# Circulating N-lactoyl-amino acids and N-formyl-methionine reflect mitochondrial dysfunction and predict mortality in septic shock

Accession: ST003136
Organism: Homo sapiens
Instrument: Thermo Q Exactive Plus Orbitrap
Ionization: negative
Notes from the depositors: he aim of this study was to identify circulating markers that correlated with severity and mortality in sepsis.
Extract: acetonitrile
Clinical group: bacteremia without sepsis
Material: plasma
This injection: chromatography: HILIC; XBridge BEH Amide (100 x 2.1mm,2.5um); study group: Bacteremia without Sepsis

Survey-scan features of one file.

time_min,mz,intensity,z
5.72,455.063,4.4e5,-
5.72,183.039,3.7e5,-
5.72,255.056,3.3e5,-
5.73,70.340,6.4e5,-
5.73,590.967,6.4e5,-
5.73,373.060,5.7e5,-
5.73,442.993,5.5e5,-
5.73,672.971,5.5e5,-
5.73,754.973,4.6e5,-
5.73,610.070,4.4e5,-
5.73,337.060,4.3e5,-
5.73,334.049,3.9e5,-
5.73,582.980,3.6e5,-
5.73,171.028,3.2e5,-
5.73,836.975,2.9e5,-
5.73,118.969,2.8e5,-
5.73,126.006,2.7e5,-
5.73,252.046,2.0e5,-
5.75,223.029,8.8e5,-
5.75,650.053,8.5e5,-
5.75,730.049,7.5e5,-
5.75,732.056,4.5e5,-
5.75,196.020,4.0e5,-
5.75,223.132,3.0e5,-
5.75,278.024,3.0e5,-
5.75,215.065,2.3e5,-
5.75,198.027,2.1e5,-
5.75,73.002,1.6e5,-
5.77,79.451,3.8e5,-
5.77,97.027,3.3e5,-
5.77,362.981,2.1e5,-
5.77,124.998,1.8e5,-
5.79,116.972,8.9e5,-
5.79,144.025,5.0e5,-
5.79,727.019,4.6e5,-
5.79,155.033,4.4e5,-
5.81,140.996,9.0e5,-
5.81,768.021,7.3e5,-
5.81,305.000,5.1e5,-
5.81,686.017,5.0e5,-
5.81,390.102,4.0e5,-
5.81,469.002,3.9e5,-
5.81,809.523,3.4e5,-
5.81,932.025,2.8e5,-
5.81,174.037,2.6e5,-
5.81,140.897,2.2e5,-
5.81,803.962,2.1e5,-
5.83,70.340,8.3e5,-
5.83,387.006,6.0e5,-
5.83,359.057,5.8e5,-
5.83,862.004,5.7e5,-
5.83,891.526,4.0e5,-
5.83,850.023,4.0e5,-
5.83,305.052,3.4e5,-
5.83,780.503,3.3e5,-
5.83,441.060,3.1e5,-
5.83,223.038,2.9e5,-
5.83,701.023,2.4e5,-
5.83,645.016,1.6e5,-
5.85,223.005,4.5e5,-
5.85,973.026,3.4e5,-
5.85,821.505,2.6e5,-
5.85,511.026,2.1e5,-
5.85,705.984,2.0e5,-
5.87,401.130,8.5e5,-
5.87,121.044,5.6e5,-
5.87,920.046,4.1e5,-
5.87,483.133,3.7e5,-
5.87,106.986,3.3e5,-
5.87,117.019,2.9e5,-
5.87,304.962,2.4e5,-
5.87,223.056,2.0e5,-
5.89,141.004,9.1e5,-
5.89,141.041,8.1e5,-
5.89,801.086,7.4e5,-
5.89,97.027,4.0e5,-
5.89,289.012,3.0e5,-
5.89,907.050,1.6e5,-
5.91,413.053,9.0e5,-
5.91,128.035,8.5e5,-
5.91,577.059,4.9e5,-
5.91,661.041,4.2e5,-
5.91,743.044,3.5e5,-
5.91,96.009,1.9e5,-
5.91,280.979,1.9e5,-
5.93,140.107,2.2e5,-
5.95,318.069,6.6e5,-
5.95,340.051,4.0e5,-
5.95,176.044,3.5e5,-
5.95,422.054,3.2e5,-
5.96,258.047,5.8e5,-
5.96,599.064,4.0e5,-
5.96,211.030,3.3e5,-
5.96,691.195,1.5e5,-
5.98,517.061,7.0e5,-
5.98,514.051,6.2e5,-
5.98,596.054,5.5e5,-
5.98,377.055,3.7e5,-
5.98,681.067,3.2e5,-
5.98,172.033,3.2e5,-
5.98,400.072,2.8e5,-
5.98,222.907,2.5e5,-
5.98,113.036,2.2e5,-
5.98,95.025,1.5e5,-
6.00,295.052,4.2e5,-
6.00,459.059,3.8e5,-
6.00,914.986,3.4e5,-
6.00,126.017,1.7e5,-
6.00,125.993,1.7e5,-
6.00,114.020,1.6e5,-
6.00,88.563,1.3e5,-
6.02,141.040,6.9e5,-
6.02,140.992,5.8e5,-
6.02,838.544,1.5e5,-
6.02,87.045,1.2e5,-
6.04,113.993,4.3e5,-
6.06,576.999,2.8e5,-
6.06,131.035,1.6e5,-
6.08,290.024,3.5e5,-
6.08,681.961,1.7e5,-
6.10,256.091,8.4e5,-
6.10,414.037,7.0e5,-
6.10,496.040,4.4e5,-
6.10,338.095,4.2e5,-
6.10,128.035,3.9e5,-
6.10,545.972,3.4e5,-
6.10,578.043,3.2e5,-
6.10,372.027,3.1e5,-
6.10,454.030,2.3e5,-
6.10,720.950,1.9e5,-
6.12,131.083,6.9e5,-
6.12,341.109,5.5e5,-
6.12,140.107,2.7e5,-
6.12,141.935,2.4e5,-
6.14,455.014,8.4e5,-
6.14,140.996,7.0e5,-
6.14,450.980,6.5e5,-
6.14,328.000,2.9e5,-
6.14,950.927,1.8e5,-
6.16,635.991,5.0e5,-
6.16,669.479,3.4e5,-
6.16,962.050,3.4e5,-
6.16,553.013,3.3e5,-
6.16,128.005,3.0e5,-
6.16,304.842,3.0e5,-
6.16,140.971,3.0e5,-
6.16,141.130,2.5e5,-
6.16,140.906,2.5e5,-
6.16,879.545,2.3e5,-
6.16,286.974,2.1e5,-
6.16,121.030,2.0e5,-
6.16,280.979,1.6e5,-
6.18,141.029,8.7e5,-
6.18,586.974,8.5e5,-
6.18,729.975,4.8e5,-
6.18,606.970,4.3e5,-
6.18,688.973,3.8e5,-
6.18,100.010,3.7e5,-
6.18,799.047,3.4e5,-
6.18,884.956,3.4e5,-
6.18,903.507,3.3e5,-
6.18,967.965,2.9e5,-
6.18,304.995,2.9e5,-
6.18,845.465,2.9e5,-
6.18,96.759,2.8e5,-
6.18,956.487,2.6e5,-
6.18,915.488,2.3e5,-
6.18,966.958,2.3e5,-
6.18,404.003,1.7e5,-
6.18,386.775,1.5e5,-
6.19,680.958,7.5e5,-
6.19,305.047,6.7e5,-
6.19,803.962,6.4e5,-
6.19,468.995,6.1e5,-
6.19,575.495,5.5e5,-
6.19,710.480,4.8e5,2
6.19,223.035,4.5e5,-
6.19,387.060,4.3e5,-
6.19,838.043,3.9e5,-
6.19,920.046,3.6e5,-
6.19,469.002,3.6e5,-
6.19,305.201,3.3e5,-
6.19,587.476,2.7e5,-
6.19,897.946,2.6e5,-
6.19,236.016,2.5e5,-
6.19,222.982,2.2e5,-
6.19,304.964,2.1e5,-
6.19,483.133,1.9e5,-
6.19,686.519,1.8e5,-
6.19,70.451,1.5e5,-
6.21,832.984,8.5e5,2
6.21,862.003,8.1e5,-
6.21,127.997,7.7e5,-
6.21,778.992,7.3e5,-
6.21,532.983,7.2e5,-
6.21,657.499,6.5e5,-
6.21,768.021,6.3e5,-
6.21,534.017,6.2e5,-
6.21,955.987,5.2e5,-
6.21,76.257,4.6e5,-
